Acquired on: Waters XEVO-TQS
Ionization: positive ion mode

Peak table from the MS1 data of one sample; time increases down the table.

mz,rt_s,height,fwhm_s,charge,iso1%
71.990,404,4.1e7,28,-,-
71.612,404,4.1e7,26,-,-
72.116,404,4.0e7,26,-,-
71.549,404,3.9e7,26,-,-
71.486,404,3.7e7,26,-,-
72.179,404,3.6e7,26,-,-
435.858,404,3.1e7,10,-,-
84.780,404,2.8e7,26,-,-
72.242,404,2.7e7,26,-,-
84.654,404,2.5e7,26,-,-
71.423,404,2.5e7,26,-,-
149.363,404,2.5e7,18,-,-
85.095,404,2.5e7,26,-,-
84.717,404,2.5e7,26,-,-
84.843,404,2.5e7,26,-,-
85.032,404,2.4e7,26,-,-
85.158,404,2.4e7,26,-,-
84.591,404,2.4e7,26,-,-
320.807,404,2.1e7,24,-,-
320.996,404,2.1e7,24,-,-
320.870,404,1.9e7,30,-,-
453.878,404,1.9e7,8,-,-
84.465,404,1.9e7,26,-,-
320.933,404,1.9e7,30,-,-
453.626,404,1.8e7,8,-,-
321.059,404,1.8e7,12,-,-
450.791,404,1.5e7,8,-,-
84.402,404,1.3e7,26,-,-
303.479,404,1.3e7,12,-,-
305.055,406,2.2e7,24,-,-
220.814,408,4.6e7,16,2,38
220.940,408,4.2e7,16,-,-
220.624,408,4.1e7,16,-,-
304.992,408,2.2e7,34,-,-
191.326,408,2.1e7,10,-,-
304.803,408,2.1e7,34,-,-
304.740,408,2.0e7,26,-,-
304.866,408,2.0e7,22,-,-
305.181,408,1.9e7,32,-,-
203.990,408,1.8e7,14,-,-
203.864,408,1.7e7,14,-,-
203.738,408,1.7e7,14,-,-
203.927,408,1.6e7,14,-,-
305.244,408,1.6e7,26,-,-
220.372,408,1.5e7,10,-,-
203.675,408,1.4e7,14,-,-
204.180,408,1.4e7,16,-,-
190.633,410,4.6e7,12,-,-
220.877,410,4.6e7,16,-,-
221.003,410,4.6e7,16,-,-
191.200,410,4.4e7,12,-,-
221.066,410,4.3e7,16,-,-
220.750,410,4.3e7,16,-,-
190.570,410,4.2e7,12,-,-
220.688,410,4.2e7,16,-,-
221.129,410,4.1e7,16,-,-
190.507,410,3.9e7,12,-,-
191.263,410,3.7e7,10,-,-
220.561,410,3.5e7,16,-,-
221.192,410,3.5e7,16,-,-
190.444,410,3.1e7,12,-,-
221.255,410,3.1e7,18,-,-
220.498,410,3.0e7,18,-,-
220.435,410,2.4e7,16,-,-
190.381,410,2.1e7,10,-,-
203.612,410,1.8e7,16,-,-
204.053,410,1.6e7,16,-,-
203.549,410,1.6e7,10,-,-
203.801,410,1.6e7,14,-,-
250.868,410,1.5e7,8,-,-
250.553,410,1.3e7,8,-,-
251.057,412,1.7e7,8,-,-
250.805,412,1.6e7,8,-,-
250.931,412,1.5e7,8,-,-
250.994,412,1.4e7,8,-,-
250.679,412,1.4e7,8,-,-
361.194,414,4.2e7,16,-,-
361.131,414,4.1e7,16,-,-
361.005,414,4.1e7,16,2,53
361.257,414,3.9e7,16,-,-
361.320,414,3.5e7,20,-,-
361.383,414,3.2e7,16,-,-
245.008,414,2.5e7,22,-,-
359.493,414,2.1e7,8,-,-
323.012,414,1.7e7,14,-,-
322.823,414,1.6e7,10,-,-
322.949,414,1.5e7,10,-,-
322.886,414,1.5e7,12,-,-
458.100,414,1.4e7,10,-,-
458.163,414,1.4e7,10,-,-
458.289,414,1.4e7,10,-,-
322.634,414,1.4e7,12,-,-
323.138,414,1.3e7,10,-,-
458.037,414,1.3e7,10,-,-
458.226,414,1.2e7,10,-,-
243.685,416,4.1e7,10,-,-
243.937,416,4.0e7,10,-,-
243.811,416,3.6e7,12,-,-
243.874,416,3.6e7,12,-,-
243.748,416,3.6e7,12,-,-
